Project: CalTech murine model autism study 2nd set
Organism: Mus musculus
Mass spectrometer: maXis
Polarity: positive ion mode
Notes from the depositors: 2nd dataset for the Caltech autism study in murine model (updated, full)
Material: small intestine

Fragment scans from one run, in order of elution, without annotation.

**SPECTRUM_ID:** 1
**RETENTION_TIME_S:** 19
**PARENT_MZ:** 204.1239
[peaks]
76.0223,26
84.0458,48
85.0306,129
86.0912,26
100.0176,29
113.0189,28
113.8961,19
126.0551,21
130.0573,42
133.0299,54
144.1048,76
145.0550,44
146.0231,43
146.9830,26
150.1250,37
156.0624,28
158.0924,35
168.9548,23
181.9810,23
185.0415,47
187.0397,25
188.0587,20
202.1060,30
204.1255,999
//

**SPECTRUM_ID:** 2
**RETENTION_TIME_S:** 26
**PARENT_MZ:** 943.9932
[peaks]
137.0451,41
159.0259,45
403.9099,54
438.8876,33
451.4971,47
477.8721,59
478.3531,38
545.9490,59
556.6860,45
589.8360,47
593.8656,48
600.9083,29
608.9813,33
610.1879,31
643.3369,33
674.8010,50
675.9618,31
687.7379,31
725.8076,45
737.6097,35
738.9688,43
748.9443,38
765.0223,47
785.7549,35
827.8181,33
882.6521,36
940.9721,35
943.9838,999
//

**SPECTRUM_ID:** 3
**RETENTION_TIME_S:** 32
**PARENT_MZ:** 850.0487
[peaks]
240.0021,66
243.9438,88
246.9240,84
248.9061,99
256.9698,62
299.9282,136
315.9358,62
320.9309,73
411.9373,95
431.9401,114
437.4360,92
452.7397,62
459.8530,132
481.8812,73
543.9570,70
579.6319,121
583.9392,77
584.4694,70
585.4456,73
675.9614,118
675.9969,213
681.3903,77
787.7501,99
789.9852,125
807.9182,77
807.9987,999
808.9949,184
850.0379,386
//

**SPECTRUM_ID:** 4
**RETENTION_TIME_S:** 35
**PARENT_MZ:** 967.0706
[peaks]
252.8994,73
321.9283,62
451.9583,56
459.9497,50
503.9860,47
626.3029,56
636.1025,62
662.9220,50
692.8435,35
703.7100,59
755.6401,50
769.9941,38
788.8628,76
789.9988,44
790.9971,79
819.0447,50
823.9169,64
829.6686,47
902.7483,32
921.9020,129
922.0062,999
922.1760,50
922.5260,64
922.9991,284
//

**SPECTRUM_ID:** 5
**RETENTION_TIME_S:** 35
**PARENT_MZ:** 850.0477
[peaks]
209.9384,41
214.9479,35
236.9663,31
237.9460,35
246.9207,43
388.1075,60
391.9417,35
431.9607,43
482.8703,53
489.9099,35
530.7545,39
563.9650,39
564.1621,41
655.9791,39
660.8105,49
675.9844,101
676.9774,35
695.9889,51
702.7277,70
728.7173,43
743.4972,43
752.0989,37
807.8587,47
807.9997,999
808.8817,37
808.9958,178
847.0330,35
850.0462,156
//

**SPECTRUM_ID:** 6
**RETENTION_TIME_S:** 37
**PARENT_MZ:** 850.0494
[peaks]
137.0429,57
238.9547,65
245.9436,68
247.9408,63
274.9750,71
300.0655,88
367.9785,65
368.9405,57
373.0581,85
388.9646,63
414.8773,100
426.1870,105
431.9482,57
442.8335,65
444.7538,74
451.9184,68
472.9603,60
476.3863,100
523.9454,85
543.9625,88
564.9520,68
675.9830,174
702.7432,68
712.0020,83
808.0015,999
809.0069,336
810.0460,77
847.9984,71
//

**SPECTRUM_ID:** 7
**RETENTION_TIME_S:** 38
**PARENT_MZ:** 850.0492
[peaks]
232.9278,51
234.9687,56
245.9379,67
268.0000,53
358.9367,62
360.9249,79
384.1308,70
462.9337,70
471.9522,51
472.9655,51
543.8997,70
543.9539,53
582.4399,51
624.9147,87
633.8297,81
656.0053,62
674.2589,76
677.8079,51
690.3407,101
693.9901,56
722.4623,59
744.3292,73
747.8441,79
750.9694,53
807.9919,999
808.9906,129
847.6130,67
850.0421,390
//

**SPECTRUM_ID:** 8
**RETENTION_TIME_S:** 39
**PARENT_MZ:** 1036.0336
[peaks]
112.0730,99
115.0374,347
187.0584,103
422.4480,69
490.4926,137
495.4123,95
526.5016,397
528.4997,84
535.5051,95
545.8041,80
572.5208,252
581.7214,92
594.7437,69
613.7830,122
650.7709,76
677.9793,80
710.7711,69
754.1962,111
790.0144,114
851.6911,95
870.2505,114
883.3597,72
921.9669,84
943.8744,137
943.9343,122
943.9892,999
944.9988,99
995.9616,95
//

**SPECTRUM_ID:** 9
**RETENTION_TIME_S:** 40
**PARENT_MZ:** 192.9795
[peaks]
86.0969,157
118.9442,184
119.0005,76
136.9480,90
146.9977,90
148.9855,224
162.9739,76
164.9434,206
164.9827,206
166.9861,125
168.9274,99
170.9731,121
174.9934,130
185.0058,170
188.0104,112
192.9812,999
//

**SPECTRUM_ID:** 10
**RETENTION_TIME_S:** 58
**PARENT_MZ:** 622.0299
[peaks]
187.9607,21
204.9766,24
210.9237,25
227.9619,37
232.9908,20
290.9284,74
309.9508,28
311.9451,24
324.2177,22
329.9601,46
353.9565,23
373.9638,21
391.9853,29
393.9793,62
395.9635,26
403.4024,24
413.9641,27
415.0356,25
452.4047,31
475.7238,24
475.9858,33
477.9977,29
511.8572,21
527.5103,28
540.0041,151
546.2494,23
558.0134,24
622.0298,999
//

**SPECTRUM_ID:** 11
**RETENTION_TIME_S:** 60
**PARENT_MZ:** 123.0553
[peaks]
80.0507,79
123.0572,999
//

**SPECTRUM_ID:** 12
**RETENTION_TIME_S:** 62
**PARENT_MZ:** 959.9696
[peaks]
223.1296,48
238.9597,94
331.9567,124
352.8129,75
362.0652,46
434.3581,51
445.9686,43
446.2948,59
543.7679,38
546.5046,64
554.7456,81
583.0203,118
583.1160,40
616.7881,40
647.6015,72
651.8685,56
706.7006,54
713.9051,46
728.6989,48
732.8278,46
796.6426,46
802.7768,40
856.8239,64
872.0218,59
921.8624,78
922.0095,260
958.0062,54
959.9574,999
//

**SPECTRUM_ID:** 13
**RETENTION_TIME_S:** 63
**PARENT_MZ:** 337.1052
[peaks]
159.0300,101
164.9861,86
232.9363,109
235.0968,113
244.9591,82
255.9199,59
284.8819,74
292.2697,55
311.1930,98
320.9604,113
327.1064,94
329.2117,94
332.8658,129
337.1047,999
//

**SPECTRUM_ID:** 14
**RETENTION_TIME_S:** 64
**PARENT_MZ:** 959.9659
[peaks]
333.1476,61
335.1752,100
410.9544,70
450.9728,117
477.9814,65
531.2214,109
620.2277,130
645.7363,52
676.7476,96
732.6912,70
738.5768,56
882.9648,96
890.3132,96
896.3911,104
922.0018,87
924.0385,56
957.9678,204
959.9782,999
//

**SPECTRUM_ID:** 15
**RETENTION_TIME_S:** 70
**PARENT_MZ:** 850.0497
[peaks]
234.9913,72
256.9604,72
274.9669,121
321.0077,109
341.2235,132
359.9402,72
431.9578,64
471.9465,79
483.9435,49
527.2988,113
543.9459,75
563.9713,136
573.7810,109
580.8529,79
583.9641,41
604.6475,53
635.9562,87
657.9613,60
666.8239,90
675.9747,200
695.9855,90
756.8986,72
771.6240,64
807.8280,53
808.0015,999
808.9035,83
808.9991,226
813.5166,102
//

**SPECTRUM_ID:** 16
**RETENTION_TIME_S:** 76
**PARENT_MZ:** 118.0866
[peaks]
117.0735,74
118.0584,52
118.0868,999
118.1227,85
//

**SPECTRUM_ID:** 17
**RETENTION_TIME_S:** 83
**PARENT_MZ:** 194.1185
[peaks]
107.0489,169
117.9719,70
124.0985,169
133.0836,91
134.9788,132
135.0433,557
141.9820,78
146.9763,83
148.9802,103
156.0333,120
161.0366,149
162.9668,78
164.9870,339
181.9594,62
194.1155,999
//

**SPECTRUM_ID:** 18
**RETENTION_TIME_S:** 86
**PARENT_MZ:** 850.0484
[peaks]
233.0895,155
256.8786,79
299.9255,66
307.9527,79
319.9321,138
426.8424,164
431.9563,82
451.9553,105
497.4995,141
500.4545,69
533.8698,125
559.6809,69
567.4493,69
612.1013,85
632.4472,69
636.0302,79
637.0026,76
655.9731,69
675.8138,85
681.4783,79
722.3561,102
730.6996,72
807.4509,108
807.8159,72
808.0029,999
809.0065,204
809.3213,72
850.0438,503
//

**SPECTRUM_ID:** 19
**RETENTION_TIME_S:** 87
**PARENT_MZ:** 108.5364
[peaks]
86.0053,191
87.0054,358
95.0106,166
96.0085,999
98.0133,86
//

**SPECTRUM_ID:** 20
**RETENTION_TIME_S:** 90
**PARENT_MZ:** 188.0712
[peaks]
113.9661,154
116.9773,111
118.0655,364
119.9755,75
128.9412,88
129.0932,62
131.9724,59
135.9643,65
143.9938,69
144.0844,177
146.0384,118
146.0621,288
146.1341,85
146.9910,102
147.0629,187
159.9696,157
163.9386,95
170.0639,180
171.0616,95
181.9538,242
188.0744,999
//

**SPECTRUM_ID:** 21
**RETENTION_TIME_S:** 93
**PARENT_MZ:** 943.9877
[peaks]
294.9895,79
392.4196,67
402.7959,51
422.9111,103
428.8384,88
441.3793,58
443.9741,82
495.0031,54
507.5908,94
559.5153,97
568.0522,103
601.9102,48
605.7881,58
605.8245,48
621.5983,51
719.2974,61
725.4805,103
729.8804,58
731.9001,61
740.8931,67
748.0677,73
763.2404,67
781.1295,70
803.6460,61
839.3919,91
847.1240,106
922.0139,51
943.9916,999
//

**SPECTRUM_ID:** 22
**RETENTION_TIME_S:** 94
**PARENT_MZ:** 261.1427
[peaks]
84.9617,245
86.0962,693
87.0990,204
128.9876,190
132.1036,999
134.1410,143
167.0262,184
180.9806,190
198.1131,523
224.0336,136
224.0652,170
236.9464,238
239.0351,150
244.1226,421
//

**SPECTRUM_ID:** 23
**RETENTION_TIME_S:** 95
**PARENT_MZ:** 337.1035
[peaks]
149.9408,70
155.0013,44
169.0242,70
183.9821,60
234.0023,47
257.0630,41
268.8933,82
317.1326,107
318.3147,79
331.2139,63
333.1526,51
335.2077,70
337.1056,999
//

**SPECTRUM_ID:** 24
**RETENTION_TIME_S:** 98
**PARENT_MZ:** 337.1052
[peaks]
146.1077,102
149.0102,51
150.9396,81
163.0449,59
184.9483,43
185.9190,65
203.9035,48
206.1152,54
213.0296,35
236.9868,62
245.9681,48
247.0500,59
252.9467,54
275.7587,59
277.1474,62
293.8680,48
299.1548,46
322.1801,65
327.0016,59
333.1600,40
335.0344,51
337.1051,999
//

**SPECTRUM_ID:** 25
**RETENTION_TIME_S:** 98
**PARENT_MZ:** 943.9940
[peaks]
80.9523,81
134.9938,84
288.9377,116
350.9730,95
499.9648,56
535.4707,141
580.7176,123
589.7449,70
636.8663,70
643.6046,60
683.8262,67
723.9212,84
734.7514,60
751.7615,60
762.7418,81
779.6471,63
788.7739,98
792.5240,67
801.7515,88
802.2292,81
820.7227,74
838.4412,109
864.1924,67
880.5998,77
882.2620,63
882.8231,70
912.6763,77
943.9916,999
//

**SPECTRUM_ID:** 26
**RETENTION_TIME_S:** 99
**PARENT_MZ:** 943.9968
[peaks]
316.9234,109
319.1112,119
321.2389,73
361.9099,102
414.7781,73
415.4613,82
453.9413,86
486.9157,66
509.0411,66
546.2145,82
557.8954,73
568.7633,73
633.9940,66
636.4517,102
636.7127,63
659.6064,66
666.9067,92
741.3447,99
757.5233,92
809.4454,86
810.9402,92
815.8213,102
824.4211,148
844.0026,66
865.7620,139
886.5514,86
922.0269,86
943.9962,999
//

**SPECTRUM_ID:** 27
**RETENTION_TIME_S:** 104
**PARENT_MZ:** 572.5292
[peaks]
118.0830,125
217.9210,191
250.9171,141
250.9508,166
267.1577,141
303.9365,171
321.9446,181
346.9395,125
374.1932,125
431.2732,161
434.0670,125
436.0553,125
441.7378,176
451.9424,236
456.8971,120
462.2095,146
468.0941,146
489.5648,135
498.5004,221
516.9985,156
526.5007,999
527.0118,351
527.5108,286
533.7162,261
543.9802,176
552.8892,151
559.5356,181
565.9531,271
//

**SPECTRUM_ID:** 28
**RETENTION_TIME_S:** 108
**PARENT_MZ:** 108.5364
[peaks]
87.0049,218
97.5128,90
98.5124,999
//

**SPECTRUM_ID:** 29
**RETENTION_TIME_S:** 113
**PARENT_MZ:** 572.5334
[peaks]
131.0047,183
133.0641,114
148.0478,72
164.9855,100
190.0372,93
206.0115,83
223.0439,69
275.9720,100
281.0624,100
286.8512,114
334.1563,69
354.8748,96
356.9419,69
358.9750,86
373.9802,100
376.9853,110
389.0219,131
399.9638,90
414.0381,141
435.9788,76
438.8878,83
501.6033,90
518.2406,76
526.3443,90
526.5050,999
527.0009,96
543.4938,110
565.9669,276
//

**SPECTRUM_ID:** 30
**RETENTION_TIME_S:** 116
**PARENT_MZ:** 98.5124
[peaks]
86.0053,364
87.0051,999
96.0100,999
//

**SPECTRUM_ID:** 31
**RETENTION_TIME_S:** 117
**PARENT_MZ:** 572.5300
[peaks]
143.9978,125
149.0155,183
164.9841,207
287.9380,130
295.1186,120
382.0581,187
407.0619,144
409.3198,125
421.2852,125
422.4961,110
429.9419,115
446.4178,101
462.8604,216
465.5467,149
476.8425,110
480.5105,163
480.9913,144
493.1589,110
498.8051,183
507.2611,173
508.0023,144
526.4344,139
526.5037,999
527.0294,317
535.4885,125
547.0217,178
548.4858,115
569.3002,144
//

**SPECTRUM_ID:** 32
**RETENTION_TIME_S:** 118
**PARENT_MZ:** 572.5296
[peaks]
82.9771,93
133.0515,83
153.0729,61
159.9815,131
229.1608,61
248.9932,67
257.9364,96
277.9208,96
287.9319,90
290.1160,128
309.9309,77
314.9141,102
339.9378,64
360.9142,64
408.9653,128
422.0846,70
425.2691,70
431.0066,86
431.9468,83
433.9313,90
478.3642,74
489.0531,70
506.8724,64
526.5067,999
527.0078,163
535.4925,93
547.0141,109
565.9800,80
//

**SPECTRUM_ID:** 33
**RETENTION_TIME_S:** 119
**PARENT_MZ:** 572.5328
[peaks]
131.0044,193
167.0107,147
245.9394,97
275.0991,109
289.0569,105
348.7663,139
388.8636,101
404.3298,147
441.0006,118
454.9445,118
460.1795,105
460.5136,143
464.4785,122
464.9324,97
482.9588,113
485.0189,151
494.9852,97
505.5325,101
519.5102,139
526.5039,999
526.7458,164
526.9844,147
527.0132,210
535.5207,126
539.5012,109
543.4959,201
545.9610,113
547.0180,147
//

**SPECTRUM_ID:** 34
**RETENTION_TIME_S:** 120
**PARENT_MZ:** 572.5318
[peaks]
112.9919,111
115.0089,81
131.0045,174
167.0233,133
235.9648,92
246.9194,85
270.7727,107
315.2111,89
321.9369,89
341.9514,89
358.9684,104
362.9432,100
373.4027,89
381.9222,130
428.0988,81
428.9174,118
452.8983,78
468.4267,89
482.8376,96
482.9014,81
485.5049,89
491.8526,115
507.0317,85
515.0311,166
526.5054,999
527.0165,403
535.5207,85
553.1365,118
//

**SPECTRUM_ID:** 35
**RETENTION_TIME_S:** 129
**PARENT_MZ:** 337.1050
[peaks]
165.9163,49
188.0692,75
202.9615,112
226.9221,75
241.9901,75
243.9669,67
246.9486,75
250.9761,75
263.0008,97
263.0573,75
268.0188,131
270.0030,138
273.0641,105
277.0742,94
289.0182,90
293.0953,52
297.9795,67
301.0676,109
312.8576,52
324.9408,105
335.2134,116
337.1018,999
//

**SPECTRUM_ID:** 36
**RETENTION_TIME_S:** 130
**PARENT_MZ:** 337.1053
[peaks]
144.8878,35
168.9742,30
195.1273,46
212.2124,83
216.0149,92
219.0838,57
224.9227,54
227.0618,65
233.9615,65
250.9976,51
263.0035,67
271.9358,92
283.1190,75
292.0087,83
292.9128,57
297.3645,118
299.0603,94
315.0608,46
318.1376,67
320.9502,62
321.0393,81
331.0035,83
331.2097,59
332.8863,59
335.1406,54
335.2996,57
337.1030,999
//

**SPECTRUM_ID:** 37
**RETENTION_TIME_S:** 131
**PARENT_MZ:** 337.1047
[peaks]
111.1154,109
131.0011,67
151.0012,109
161.0292,114
179.1848,181
185.9532,166
229.9941,124
237.0158,109
238.9182,71
240.1301,109
260.9702,181
265.9270,114
275.2048,105
295.0470,81
314.8819,95
315.8231,71
319.2879,133
325.9522,57
330.9728,67
337.1063,999
//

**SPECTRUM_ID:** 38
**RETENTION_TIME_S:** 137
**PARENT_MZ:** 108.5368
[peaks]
87.0014,116
96.0087,220
97.5188,256
98.5126,999
100.0269,94
//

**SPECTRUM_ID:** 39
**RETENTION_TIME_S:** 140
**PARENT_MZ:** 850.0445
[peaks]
213.0920,71
246.9998,73
299.1479,87
299.9251,79
348.9277,92
348.9784,76
359.0064,71
380.2114,95
391.9379,76
414.9133,87
432.9244,73
447.9739,92
449.4099,73
489.9910,68
495.9118,90
523.2495,68
603.9145,90
631.8964,92
631.9614,87
635.9694,111
675.9781,136
676.9869,119
704.8859,73
739.8440,71
757.7165,79
807.8957,106
807.9947,999
809.0018,179
//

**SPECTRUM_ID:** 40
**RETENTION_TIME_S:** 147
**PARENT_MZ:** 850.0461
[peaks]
127.0492,61
182.9613,78
237.9781,85
238.1183,68
246.9140,73
248.9183,65
263.0443,82
302.0359,61
314.0302,73
329.9794,61
339.9399,65
343.4196,68
433.1699,61
578.9172,82
593.5345,63
614.5097,80
618.0637,90
666.3398,102
674.9603,75
675.1106,61
682.4165,68
714.5807,63
735.7874,75
737.2744,102
807.9261,155
807.9981,999
809.0164,206
850.0504,230
//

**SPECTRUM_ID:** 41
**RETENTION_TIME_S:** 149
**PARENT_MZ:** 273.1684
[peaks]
92.9452,100
98.1004,87
130.9957,68
132.0098,84
210.9468,52
239.0493,71
273.1676,999
//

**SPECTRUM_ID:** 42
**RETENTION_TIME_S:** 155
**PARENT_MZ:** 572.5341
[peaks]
131.0025,88
149.0076,71
195.1506,74
244.7883,102
256.9205,71
298.8995,82
333.9224,91
341.8910,91
365.3725,113
393.9641,93
429.0277,91
438.8526,76
438.9142,71
451.4940,82
457.9232,74
472.5575,102
483.1593,79
492.9248,108
500.9904,74
519.7167,102
526.5061,999
527.0555,125
527.5037,82
535.4982,113
545.5013,85
547.5168,68
565.9506,96
570.2541,119
//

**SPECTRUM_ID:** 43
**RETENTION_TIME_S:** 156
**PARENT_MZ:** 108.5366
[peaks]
78.0043,926
82.9755,256
87.0059,999
95.0136,366
96.0066,634
//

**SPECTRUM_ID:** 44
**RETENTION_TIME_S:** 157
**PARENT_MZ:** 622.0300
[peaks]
187.0298,31
204.9731,30
207.9535,24
245.9422,41
247.9329,60
254.9375,28
274.9422,29
287.9430,31
289.9443,55
290.9268,27
294.1508,38
295.8206,31
332.9341,39
351.9592,28
393.9763,38
411.9760,32
428.9068,24
448.0603,24
452.9795,28
459.3577,31
477.9821,25
483.3877,24
488.4288,28
521.1579,27
540.0109,131
551.3632,45
558.0167,60
622.0266,999
//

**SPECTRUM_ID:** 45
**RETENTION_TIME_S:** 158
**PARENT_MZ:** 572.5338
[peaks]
86.9811,90
131.0051,101
147.0319,78
149.0108,110
183.9508,96
196.9792,67
265.9368,78
290.1241,67
297.2392,75
320.0088,81
321.9307,67
324.8851,84
357.1571,90
376.9625,84
395.4868,78
417.9138,70
442.4876,197
455.9691,133
462.1375,75
478.8795,67
487.1749,78
517.0930,96
526.5084,999
526.9948,96
527.4987,127
529.0143,125
559.2951,75
570.5595,90
//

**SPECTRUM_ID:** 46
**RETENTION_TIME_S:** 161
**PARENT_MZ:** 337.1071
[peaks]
169.0195,113
173.0142,45
187.0287,45
192.9871,92
216.9800,53
242.9868,66
262.9687,82
264.9033,58
291.1902,50
295.1011,42
310.0552,87
330.1736,45
331.2116,108
335.1865,71
337.1077,999
//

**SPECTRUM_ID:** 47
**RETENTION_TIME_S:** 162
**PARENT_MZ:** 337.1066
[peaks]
149.0211,124
152.0630,60
168.9302,83
174.9444,41
197.0718,72
207.0584,36
213.0178,41
219.0902,52
221.1811,80
229.9874,57
243.9926,57
255.0659,91
257.9754,72
261.0356,80
263.0126,54
264.9077,52
281.0006,36
281.1321,67
282.2519,140
289.9535,70
301.1004,60
312.9447,78
319.2831,52
326.1535,75
330.8497,54
331.2099,49
335.2290,41
337.1036,999
//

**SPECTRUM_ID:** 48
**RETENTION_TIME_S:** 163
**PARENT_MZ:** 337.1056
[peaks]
133.0900,62
149.0532,82
193.0866,105
207.2468,62
211.8701,39
214.0683,69
214.8789,75
214.9041,85
215.0909,108
221.0085,52
232.9647,62
248.0671,59
261.0147,108
262.0244,52
274.8872,75
290.9891,72
291.0746,124
298.0668,92
302.8846,124
303.2692,79
314.8545,59
314.9918,95
335.1663,128
335.2188,52
337.1036,999
//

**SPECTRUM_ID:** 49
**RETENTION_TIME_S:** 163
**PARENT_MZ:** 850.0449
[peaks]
170.9148,84
196.9861,67
248.0061,67
319.9337,104
391.9412,76
409.2660,70
480.7238,73
503.8966,121
532.0705,65
535.6983,67
543.9631,149
563.9646,93
605.0050,65
611.7786,90
622.7033,70
672.3598,76
675.9719,93
676.0099,67
680.0262,67
681.4471,126
707.3569,90
713.9295,107
744.4466,67
751.9583,87
807.8811,112
808.0005,999
809.0022,286
850.0509,261
//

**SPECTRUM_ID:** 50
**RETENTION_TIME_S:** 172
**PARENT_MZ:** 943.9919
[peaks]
305.0906,96
404.4362,73
413.9954,169
439.8216,96
458.9535,138
553.8289,115
583.9085,96
590.9633,100
610.4747,77
637.8099,85
662.9706,142
685.1141,88
736.4009,96
749.2984,85
749.4173,81
756.9855,100
761.1174,85
772.1855,92
789.8252,77
790.8877,104
803.6556,138
813.5691,100
824.5260,85
841.2476,104
851.9845,77
888.8112,77
942.1316,88
943.9946,999
//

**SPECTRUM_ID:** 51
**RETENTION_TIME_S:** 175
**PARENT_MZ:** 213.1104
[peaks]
84.9604,313
128.1547,173
146.9928,140
149.9400,70
154.9658,103
159.9474,154
162.0085,182
170.9583,89
177.0423,126
185.0266,126
186.9544,121
190.0004,98
193.0424,51
195.1380,257
196.0965,93
201.9496,121
213.1080,999
//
